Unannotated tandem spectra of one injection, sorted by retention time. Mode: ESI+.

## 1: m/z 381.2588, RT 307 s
95.0827 | 63; 99.0488 | 80; 109.1062 | 88; 123.0759 | 79; 135.0806 | 87; 193.1190 | 57; 204.0854 | 65; 205.1176 | 87; 232.1415 | 83; 242.1768 | 61; 310.2288 | 79; 326.2112 | 69; 334.2678 | 63; 337.2007 | 85; 347.2453 | 63; 361.2625 | 100; 365.2942 | 66; 379.2472 | 78

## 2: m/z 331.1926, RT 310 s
97.0992 | 10; 124.1178 | 8; 133.1004 | 9; 139.1107 | 10; 167.1388 | 11; 170.0240 | 10; 232.2045 | 6; 264.2660 | 12; 266.2752 | 10; 276.2759 | 7; 293.2716 | 9; 294.2804 | 100; 295.2304 | 9; 295.2798 | 16; 312.2842 | 24; 315.2022 | 8; 329.2388 | 17

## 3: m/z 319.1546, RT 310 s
95.0845 | 6; 97.0980 | 7; 105.0369 | 10; 109.0650 | 15; 111.1126 | 9; 137.1297 | 6; 185.0836 | 10; 193.0925 | 7; 207.1151 | 7; 207.1361 | 8; 208.1137 | 6; 239.1336 | 6; 239.1972 | 100; 240.2060 | 13; 277.2163 | 7; 282.2789 | 10; 295.1847 | 6; 300.2093 | 6

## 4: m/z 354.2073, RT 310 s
97.0638 | 14; 130.1673 | 13; 133.0810 | 11; 154.0939 | 18; 161.0967 | 15; 174.1014 | 13; 177.1597 | 18; 183.0463 | 14; 189.1527 | 14; 202.1759 | 12; 295.1867 | 17; 311.1230 | 14; 313.1807 | 57; 317.2407 | 21; 318.2563 | 21; 331.1878 | 100; 351.1352 | 14; 352.1995 | 16

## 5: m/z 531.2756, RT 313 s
98.1051 | 19; 118.0844 | 55; 119.0871 | 100; 163.1122 | 21; 213.1654 | 17; 217.1299 | 33; 237.2236 | 34; 245.1513 | 20; 255.2294 | 26; 263.1316 | 22; 268.2589 | 18; 307.1093 | 21; 313.0897 | 21; 351.1883 | 18; 528.3866 | 19; 529.2803 | 18; 529.3279 | 19; 531.2802 | 46

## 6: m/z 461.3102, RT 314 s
157.0834 | 9; 187.1757 | 9; 189.1125 | 11; 193.0897 | 12; 241.2160 | 9; 247.2142 | 7; 249.0815 | 9; 268.2613 | 18; 280.1811 | 7; 308.2173 | 8; 345.2846 | 7; 371.3241 | 13; 414.1573 | 9; 428.2815 | 11; 443.2710 | 7; 459.2797 | 6; 459.3292 | 11; 461.3094 | 100

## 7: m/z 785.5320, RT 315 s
153.0694 | 8; 191.1049 | 7; 201.0937 | 7; 205.1182 | 5; 215.1340 | 10; 217.1202 | 5; 268.2638 | 73; 269.2691 | 27; 299.1660 | 4; 360.3198 | 5; 371.3252 | 100; 372.3319 | 13; 403.2504 | 6; 475.3082 | 4; 482.3294 | 5; 627.3203 | 5; 669.4217 | 5; 766.4761 | 6

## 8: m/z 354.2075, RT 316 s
98.1038 | 16; 101.0774 | 18; 111.0790 | 21; 123.0733 | 15; 129.0741 | 19; 130.0503 | 41; 149.0918 | 17; 149.1282 | 14; 183.0972 | 16; 199.0517 | 19; 237.1210 | 13; 269.1918 | 13; 305.2034 | 15; 313.1766 | 100; 314.1876 | 18; 317.2308 | 18; 331.1915 | 76; 333.1341 | 21

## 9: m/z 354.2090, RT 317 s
101.0748 | 15; 142.1182 | 14; 153.0897 | 15; 165.0535 | 13; 170.0869 | 10; 172.1297 | 13; 183.1031 | 13; 191.1393 | 12; 198.9886 | 11; 203.1285 | 18; 239.1317 | 12; 296.2695 | 11; 313.1822 | 61; 314.1777 | 12; 331.1886 | 100; 332.1913 | 43; 333.1688 | 14; 335.2688 | 14

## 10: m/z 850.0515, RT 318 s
245.9345 | 3; 246.9204 | 2; 299.1648 | 18; 299.9330 | 3; 300.1624 | 3; 319.9297 | 8; 359.9322 | 5; 460.9719 | 3; 471.9414 | 2; 543.9739 | 6; 545.9717 | 3; 563.9739 | 9; 675.9835 | 13; 676.0466 | 3; 808.0058 | 100; 809.0054 | 21; 810.0040 | 3; 850.0515 | 43

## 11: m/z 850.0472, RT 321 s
162.9688 | 4; 173.9930 | 6; 227.9290 | 4; 247.9349 | 4; 248.9194 | 4; 299.9297 | 7; 348.9695 | 4; 431.9334 | 4; 451.9515 | 4; 523.9515 | 5; 543.9641 | 5; 563.9540 | 6; 655.9795 | 7; 675.9747 | 23; 695.9903 | 4; 808.0038 | 100; 808.9939 | 18; 850.0590 | 33

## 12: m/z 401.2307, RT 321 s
107.0714 | 70; 124.9905 | 17; 145.0445 | 11; 153.1278 | 17; 187.0293 | 74; 189.0302 | 24; 195.1384 | 16; 201.1484 | 15; 205.0379 | 16; 230.0575 | 12; 254.1813 | 12; 261.2463 | 100; 262.2389 | 25; 305.2717 | 17; 325.2303 | 12; 341.1985 | 58; 373.1536 | 12; 379.1859 | 12

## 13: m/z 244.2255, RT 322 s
99.0394 | 12; 109.1041 | 14; 149.1077 | 17; 185.1185 | 15; 207.1823 | 7; 209.1411 | 11; 225.1485 | 16; 226.1899 | 11; 244.2224 | 100

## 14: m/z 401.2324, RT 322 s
107.0701 | 26; 107.0890 | 22; 158.0923 | 14; 167.1042 | 23; 171.1340 | 16; 187.0272 | 21; 209.1169 | 31; 261.2435 | 100; 301.1317 | 15; 320.2724 | 14; 335.1819 | 15; 341.1985 | 35; 343.1628 | 25; 351.1479 | 17; 361.1668 | 19; 373.1448 | 18; 380.1933 | 18; 382.2565 | 16

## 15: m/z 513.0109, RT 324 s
95.0865 | 12; 98.9824 | 12; 99.0398 | 8; 147.9262 | 7; 177.1582 | 8; 206.9790 | 100; 241.0765 | 9; 282.9804 | 23; 284.9783 | 16; 297.1414 | 8; 354.7012 | 8; 358.9843 | 16; 360.9967 | 26; 435.0001 | 9; 436.9883 | 29; 437.9981 | 8; 511.0165 | 19; 513.0102 | 16

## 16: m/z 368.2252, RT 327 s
93.0694 | 11; 105.0692 | 7; 125.0992 | 9; 161.0917 | 7; 163.1440 | 8; 185.0197 | 8; 247.2007 | 6; 268.2647 | 6; 309.1971 | 7; 311.2179 | 7; 327.1979 | 98; 328.2024 | 19; 345.2104 | 100; 346.2120 | 15; 347.2099 | 15; 349.1768 | 7; 349.2932 | 10; 353.2758 | 9

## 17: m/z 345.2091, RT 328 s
95.0486 | 21; 105.0401 | 23; 163.0785 | 50; 165.1315 | 21; 191.0704 | 18; 203.1226 | 41; 217.1820 | 22; 240.2344 | 77; 251.1975 | 22; 278.2811 | 28; 306.2749 | 18; 308.2906 | 100; 309.2899 | 31; 326.3258 | 18; 327.1930 | 80; 327.2405 | 38; 343.2966 | 30; 345.2101 | 59

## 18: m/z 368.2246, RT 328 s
91.0554 | 4; 129.0705 | 4; 141.0912 | 4; 178.1013 | 4; 183.1163 | 5; 185.0248 | 6; 268.2726 | 7; 309.1843 | 11; 311.1613 | 4; 327.1990 | 76; 328.1986 | 17; 331.2263 | 4; 345.2093 | 100; 346.2107 | 29; 347.2057 | 13; 351.2481 | 4; 366.1445 | 5; 366.2630 | 5

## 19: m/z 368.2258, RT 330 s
119.0933 | 5; 133.0981 | 7; 147.1159 | 4; 161.1355 | 5; 171.0118 | 9; 196.1077 | 5; 201.0600 | 4; 203.1795 | 4; 213.0582 | 7; 268.2620 | 4; 327.2003 | 88; 327.9561 | 4; 328.2091 | 14; 329.1974 | 5; 345.2060 | 100; 346.2086 | 14; 347.1961 | 4; 349.2676 | 5

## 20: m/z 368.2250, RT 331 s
144.1020 | 4; 169.0321 | 7; 171.0070 | 5; 185.0257 | 8; 199.0401 | 15; 207.1374 | 3; 213.1316 | 4; 237.0977 | 4; 267.2081 | 5; 268.2689 | 6; 273.2359 | 3; 307.0457 | 5; 314.2425 | 3; 327.1964 | 78; 328.2034 | 12; 329.2026 | 7; 345.2086 | 100; 346.2074 | 24

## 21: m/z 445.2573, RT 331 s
89.0594 | 10; 147.0832 | 6; 151.0969 | 13; 152.1113 | 9; 172.1168 | 6; 183.1113 | 5; 195.1039 | 5; 305.2687 | 100; 306.2733 | 22; 307.2771 | 6; 385.2289 | 5; 401.1643 | 5; 419.1941 | 6; 431.2379 | 5; 437.1901 | 5; 442.1921 | 5; 443.1932 | 5; 443.2885 | 6

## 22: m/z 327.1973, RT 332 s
91.0589 | 9; 105.0726 | 6; 106.0747 | 22; 127.0778 | 6; 149.0365 | 7; 159.0098 | 10; 169.0300 | 8; 183.0522 | 13; 185.0271 | 25; 199.0370 | 12; 213.0497 | 6; 267.2604 | 6; 285.2833 | 6; 291.1913 | 5; 307.1985 | 8; 310.1991 | 6; 311.2532 | 6; 327.1947 | 100

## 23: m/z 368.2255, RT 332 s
91.0554 | 10; 108.0859 | 6; 131.0798 | 5; 171.0172 | 7; 185.0249 | 13; 186.0258 | 10; 197.1473 | 5; 199.0414 | 7; 213.0552 | 11; 260.2278 | 6; 273.2353 | 5; 307.1859 | 5; 309.1795 | 5; 327.1985 | 59; 328.2021 | 16; 345.2085 | 100; 346.2157 | 21; 347.2041 | 6

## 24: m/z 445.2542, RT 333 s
89.0540 | 10; 107.0631 | 9; 121.0981 | 11; 133.0880 | 20; 167.1072 | 12; 177.1055 | 10; 195.1248 | 19; 231.1653 | 15; 273.1843 | 10; 305.2648 | 44; 306.2652 | 9; 329.2301 | 10; 349.2902 | 100; 350.2919 | 10; 366.3113 | 11; 419.1701 | 16; 428.3079 | 11; 429.2496 | 13

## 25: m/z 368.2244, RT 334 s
123.1166 | 5; 149.0942 | 4; 182.0331 | 4; 183.0417 | 4; 185.0246 | 20; 186.0242 | 4; 187.1029 | 6; 199.0387 | 10; 210.1112 | 4; 221.1918 | 4; 251.1579 | 4; 268.2601 | 5; 327.1955 | 98; 328.2019 | 27; 329.1949 | 5; 345.2062 | 100; 346.2136 | 15; 366.2695 | 5

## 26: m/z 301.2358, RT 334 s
81.0618 | 5; 105.0725 | 6; 117.0537 | 100; 125.0949 | 5; 151.1146 | 8; 174.1369 | 7; 220.9105 | 5; 226.2163 | 2; 252.2675 | 4; 253.1942 | 6; 253.2752 | 4; 264.2681 | 7; 282.2774 | 74; 283.2357 | 4; 283.2824 | 23; 284.2289 | 2; 284.2880 | 9; 301.2390 | 51

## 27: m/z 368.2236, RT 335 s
97.1028 | 10; 99.0805 | 8; 185.0290 | 9; 187.0161 | 11; 199.0408 | 17; 220.1094 | 8; 229.1469 | 9; 249.1792 | 6; 268.2602 | 9; 327.1986 | 82; 328.2000 | 19; 329.1994 | 7; 345.2108 | 100; 346.2112 | 24; 347.2093 | 6; 349.2928 | 14; 366.2597 | 8; 368.2244 | 8

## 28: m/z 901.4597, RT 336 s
371.2749 | 100; 372.2766 | 27; 373.2766 | 4; 451.2290 | 2; 452.2371 | 2; 473.2100 | 23; 474.2127 | 6; 821.4962 | 18; 822.4944 | 6; 823.4990 | 3

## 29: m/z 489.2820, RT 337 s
133.0857 | 9; 177.1270 | 12; 239.1499 | 12; 241.1926 | 9; 243.2127 | 11; 291.0204 | 10; 349.2960 | 100; 350.3053 | 20; 380.0851 | 10; 393.3198 | 28; 401.1714 | 15; 410.3438 | 17; 419.1697 | 11; 435.2907 | 9; 437.1782 | 13; 442.1938 | 13; 460.1920 | 18; 487.3344 | 12

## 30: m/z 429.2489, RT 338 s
89.0571 | 9; 97.0258 | 3; 97.0944 | 2; 133.0842 | 4; 155.0566 | 2; 155.1774 | 3; 169.0972 | 3; 195.1227 | 12; 203.0882 | 3; 252.1974 | 2; 349.2948 | 100; 350.2996 | 20; 351.2788 | 3; 371.3027 | 2; 392.2278 | 2

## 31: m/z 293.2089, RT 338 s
91.0505 | 30; 95.0474 | 6; 99.0810 | 18; 111.1149 | 36; 137.0954 | 20; 147.0909 | 65; 148.1158 | 22; 151.1081 | 97; 166.0851 | 30; 187.1080 | 27; 212.1688 | 14; 217.0781 | 31; 217.1581 | 19; 223.1276 | 100; 247.2069 | 29; 253.1667 | 31; 275.2015 | 53; 277.2089 | 17

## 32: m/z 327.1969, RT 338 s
91.0542 | 96; 105.0661 | 100; 107.0464 | 54; 165.1230 | 35; 173.0336 | 51; 185.0284 | 88; 197.0664 | 50; 199.0401 | 94; 206.1221 | 50; 223.2030 | 39; 227.1760 | 78; 255.1156 | 49; 265.2110 | 45; 266.1691 | 66; 279.2030 | 36; 281.2096 | 37; 303.1523 | 29; 325.2598 | 35

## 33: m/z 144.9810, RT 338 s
103.0615 | 14; 121.9645 | 66; 131.9599 | 11; 144.9790 | 100

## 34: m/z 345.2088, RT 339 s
129.0474 | 23; 137.0964 | 20; 163.0706 | 17; 167.1013 | 17; 175.0996 | 21; 183.1033 | 23; 194.1037 | 20; 217.2052 | 20; 240.2294 | 70; 241.2324 | 100; 291.2608 | 26; 311.1664 | 18; 326.2933 | 17; 327.2000 | 31; 329.2598 | 19; 330.2285 | 17; 343.2860 | 23; 345.2053 | 28

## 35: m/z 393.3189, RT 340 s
105.0714 | 25; 133.0860 | 66; 134.0877 | 14; 155.0774 | 19; 156.0743 | 14; 156.1093 | 21; 167.0305 | 20; 177.1079 | 17; 207.1000 | 15; 220.1252 | 17; 227.1675 | 22; 239.1439 | 50; 272.0284 | 19; 287.2478 | 22; 328.2050 | 22; 371.2236 | 14; 377.2556 | 40; 393.3146 | 100

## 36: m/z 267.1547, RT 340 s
96.0822 | 4; 123.1138 | 7; 127.0612 | 1; 163.1124 | 7; 173.1142 | 5; 194.1605 | 6; 233.2255 | 6; 239.1966 | 4; 249.2173 | 4; 251.1942 | 16; 265.0818 | 3; 265.1445 | 8; 267.1532 | 100

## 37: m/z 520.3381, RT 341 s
104.1066 | 31; 127.1180 | 18; 131.1037 | 17; 151.1456 | 16; 184.0685 | 57; 258.1098 | 21; 277.1760 | 16; 292.9278 | 17; 353.1922 | 15; 437.3463 | 16; 438.3443 | 18; 501.2987 | 15; 517.1882 | 15; 517.2400 | 89; 517.3954 | 20; 518.2482 | 98; 518.3840 | 23; 520.3320 | 100

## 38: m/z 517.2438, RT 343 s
89.0626 | 6; 133.0889 | 6; 159.0761 | 3; 177.0612 | 4; 177.1140 | 5; 203.1380 | 4; 205.1108 | 3; 212.1286 | 3; 283.1739 | 7; 300.2433 | 3; 305.2105 | 4; 316.2300 | 3; 324.8222 | 3; 437.3451 | 55; 438.3459 | 19; 439.3606 | 4; 514.3172 | 3; 517.2426 | 100

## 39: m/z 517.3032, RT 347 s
87.0414 | 6; 89.0615 | 6; 117.0939 | 7; 125.0998 | 6; 133.0872 | 8; 139.1116 | 6; 143.1041 | 6; 177.1105 | 7; 199.2048 | 7; 283.1719 | 13; 284.1815 | 8; 287.2575 | 8; 349.2918 | 6; 421.3042 | 6; 437.3502 | 100; 438.3579 | 43; 515.3834 | 7; 517.3051 | 7

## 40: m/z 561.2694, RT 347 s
89.0619 | 5; 133.0868 | 9; 155.1820 | 4; 177.1129 | 10; 193.1338 | 3; 200.2121 | 4; 221.1398 | 4; 243.2335 | 7; 283.1702 | 5; 287.2601 | 5; 327.2093 | 9; 373.2017 | 3; 441.3105 | 3; 441.3345 | 3; 481.3713 | 100; 482.3773 | 24; 483.3690 | 5; 561.2670 | 37

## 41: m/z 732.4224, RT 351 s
134.0455 | 4; 227.1256 | 3; 231.1416 | 3; 234.1481 | 3; 297.2447 | 3; 329.1879 | 3; 385.1774 | 3; 489.1882 | 3; 592.3662 | 4; 632.4833 | 3; 635.3556 | 3; 635.4315 | 100; 635.6790 | 5; 636.4412 | 23; 637.4367 | 12; 649.4435 | 3; 657.4757 | 7; 715.3962 | 4

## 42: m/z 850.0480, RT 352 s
187.1147 | 4; 265.1363 | 4; 359.9429 | 4; 399.3502 | 4; 431.9376 | 5; 451.9506 | 6; 472.0151 | 4; 543.9520 | 6; 563.9764 | 8; 675.9645 | 13; 676.9853 | 5; 767.5098 | 55; 768.5277 | 17; 769.5218 | 14; 770.5170 | 4; 808.0012 | 100; 809.0150 | 15; 850.0388 | 58

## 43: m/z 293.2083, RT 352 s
135.0748 | 7; 137.0974 | 10; 139.1097 | 11; 139.1406 | 11; 161.0921 | 12; 191.1356 | 15; 245.2360 | 16; 253.2171 | 5; 273.1925 | 15; 275.2014 | 30; 275.2682 | 15; 277.1839 | 5; 291.1930 | 8; 293.2065 | 100

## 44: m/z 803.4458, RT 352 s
165.1313 | 6; 175.1086 | 6; 193.1015 | 7; 203.1008 | 5; 255.1157 | 7; 277.2073 | 7; 278.1372 | 6; 317.2075 | 6; 393.1918 | 6; 476.2451 | 6; 604.4321 | 7; 668.3591 | 6; 691.3995 | 5; 723.4889 | 100; 724.4969 | 48; 725.4847 | 13; 726.5113 | 5; 801.4905 | 11

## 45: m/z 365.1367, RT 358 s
113.1294 | 68; 126.0237 | 71; 133.1013 | 49; 177.1114 | 48; 189.0231 | 46; 195.1251 | 74; 212.2097 | 38; 229.0947 | 33; 233.1866 | 63; 257.2420 | 66; 302.2054 | 49; 319.2435 | 39; 319.7190 | 61; 347.2544 | 38; 347.3476 | 30; 363.2041 | 93; 363.2542 | 70; 363.3125 | 100

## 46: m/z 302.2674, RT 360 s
93.0644 | 10; 99.1153 | 14; 141.0925 | 11; 155.1792 | 10; 161.0951 | 9; 191.1772 | 7; 209.2006 | 12; 212.2389 | 12; 228.1952 | 8; 237.2154 | 7; 243.1639 | 9; 246.2298 | 8; 248.1057 | 10; 265.1789 | 8; 283.2342 | 7; 284.2538 | 12; 285.2653 | 10; 302.2686 | 100

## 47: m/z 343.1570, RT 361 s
99.0769 | 17; 147.1211 | 25; 163.0762 | 77; 173.1186 | 17; 179.1462 | 19; 190.1663 | 10; 228.0987 | 14; 231.1153 | 17; 239.2050 | 10; 240.2301 | 100; 241.1413 | 22; 242.2287 | 10; 265.2171 | 20; 267.1923 | 10; 283.2180 | 27; 315.1729 | 13; 327.2918 | 11; 341.2389 | 12

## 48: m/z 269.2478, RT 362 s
93.0681 | 53; 95.0841 | 66; 111.0794 | 73; 111.1166 | 66; 115.0781 | 59; 121.1024 | 51; 123.1117 | 62; 125.1403 | 60; 127.1433 | 53; 129.0972 | 51; 135.1221 | 70; 137.1295 | 66; 153.1228 | 84; 157.1215 | 92; 170.1206 | 53; 233.2300 | 67; 251.1964 | 68; 251.2380 | 100

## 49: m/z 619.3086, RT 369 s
133.0873 | 4; 135.0788 | 4; 135.1013 | 4; 163.1173 | 4; 209.1168 | 4; 281.2391 | 4; 338.2117 | 4; 349.1738 | 5; 365.1308 | 10; 366.1410 | 4; 431.3169 | 4; 495.3309 | 7; 499.3614 | 16; 500.3590 | 7; 539.4215 | 22; 540.4109 | 4; 540.4575 | 4; 619.3091 | 100

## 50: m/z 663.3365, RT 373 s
191.1811 | 16; 239.1600 | 26; 249.1524 | 18; 257.2501 | 39; 259.1255 | 18; 311.2571 | 43; 348.2337 | 16; 365.1412 | 23; 366.1403 | 21; 368.2604 | 20; 369.2056 | 16; 373.2273 | 16; 501.3321 | 18; 543.3803 | 26; 583.4254 | 24; 584.4390 | 22; 661.3892 | 26; 663.3442 | 100

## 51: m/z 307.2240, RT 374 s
106.0710 | 9; 117.0910 | 11; 121.1062 | 8; 137.1241 | 8; 138.1413 | 9; 163.1189 | 12; 165.0931 | 15; 187.1490 | 9; 193.1575 | 8; 239.1390 | 9; 242.1964 | 9; 243.2101 | 7; 247.2383 | 9; 260.2466 | 9; 273.1896 | 8; 277.2130 | 10; 305.2013 | 13; 307.2207 | 100

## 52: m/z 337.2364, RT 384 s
109.0980 | 77; 111.1161 | 90; 113.1274 | 72; 125.0941 | 60; 127.1498 | 100; 139.0759 | 89; 165.0905 | 60; 222.1864 | 64; 243.2061 | 65; 263.2260 | 90; 279.2448 | 62; 291.2024 | 62; 291.2651 | 76; 292.1944 | 59; 295.2185 | 66; 318.2361 | 68; 319.2859 | 86; 335.2177 | 76

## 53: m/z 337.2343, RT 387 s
133.0604 | 4; 135.0838 | 5; 151.1135 | 3; 175.1104 | 3; 235.1640 | 5; 268.2650 | 3; 273.1936 | 4; 291.1898 | 6; 295.1133 | 3; 319.2820 | 4; 321.2032 | 2; 321.2512 | 3; 321.2953 | 4; 335.1301 | 3; 335.2122 | 2; 335.2670 | 2; 337.2324 | 100

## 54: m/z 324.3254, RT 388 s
85.1021 | 68; 99.0804 | 43; 139.1129 | 43; 151.1407 | 45; 157.1107 | 46; 163.1415 | 43; 167.1088 | 73; 172.9989 | 41; 173.1355 | 45; 179.1463 | 49; 191.1744 | 48; 217.1366 | 74; 265.2477 | 43; 277.2010 | 54; 277.2274 | 82; 278.2135 | 100; 283.2666 | 60; 307.2499 | 44

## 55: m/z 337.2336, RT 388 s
121.0679 | 7; 151.1152 | 8; 209.9851 | 6; 219.1322 | 3; 235.1742 | 3; 238.1791 | 4; 279.1873 | 4; 279.2061 | 4; 318.2106 | 4; 319.2839 | 4; 337.2336 | 100

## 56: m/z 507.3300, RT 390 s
89.0581 | 14; 111.0046 | 9; 133.0824 | 14; 162.1201 | 9; 171.0661 | 13; 201.1593 | 12; 207.1244 | 10; 231.1655 | 10; 235.1357 | 13; 243.1492 | 12; 265.1549 | 11; 309.2740 | 9; 324.3132 | 9; 406.2694 | 10; 421.2227 | 10; 471.3303 | 10; 505.2696 | 12; 507.3255 | 100

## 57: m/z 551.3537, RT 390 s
89.0545 | 13; 99.0816 | 9; 100.1046 | 10; 101.0654 | 10; 107.0708 | 11; 131.0737 | 16; 197.2263 | 13; 205.1578 | 11; 237.1784 | 10; 238.1674 | 10; 321.2356 | 14; 323.2426 | 9; 328.1721 | 10; 355.2006 | 12; 548.3724 | 19; 549.3420 | 15; 549.3926 | 10; 551.3471 | 100

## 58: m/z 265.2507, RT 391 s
91.0514 | 89; 121.0988 | 92; 123.1206 | 87; 135.1172 | 45; 139.1130 | 74; 165.1374 | 60; 191.1835 | 67; 193.1918 | 57; 217.1959 | 62; 219.1443 | 80; 235.2018 | 60; 236.0197 | 47; 236.8812 | 16; 247.2385 | 100; 248.2477 | 69; 249.2193 | 31

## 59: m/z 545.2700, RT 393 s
177.1111 | 6; 187.1466 | 4; 188.1239 | 4; 192.1090 | 4; 199.1601 | 5; 201.1680 | 5; 211.1113 | 5; 215.1619 | 4; 239.1783 | 4; 265.1146 | 5; 283.1714 | 7; 373.2397 | 4; 426.3358 | 7; 465.3340 | 6; 465.3784 | 26; 466.3804 | 6; 543.3414 | 6; 545.2739 | 100

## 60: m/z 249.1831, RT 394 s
111.0511 | 16; 231.2182 | 11; 249.1848 | 100

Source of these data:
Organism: Homo sapiens
MS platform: maXis
Preparation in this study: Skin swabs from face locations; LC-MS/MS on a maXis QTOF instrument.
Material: facial skin swab
Time: day 1, 24 hours after first use
Treatment: Colgate facial cleanser
Project: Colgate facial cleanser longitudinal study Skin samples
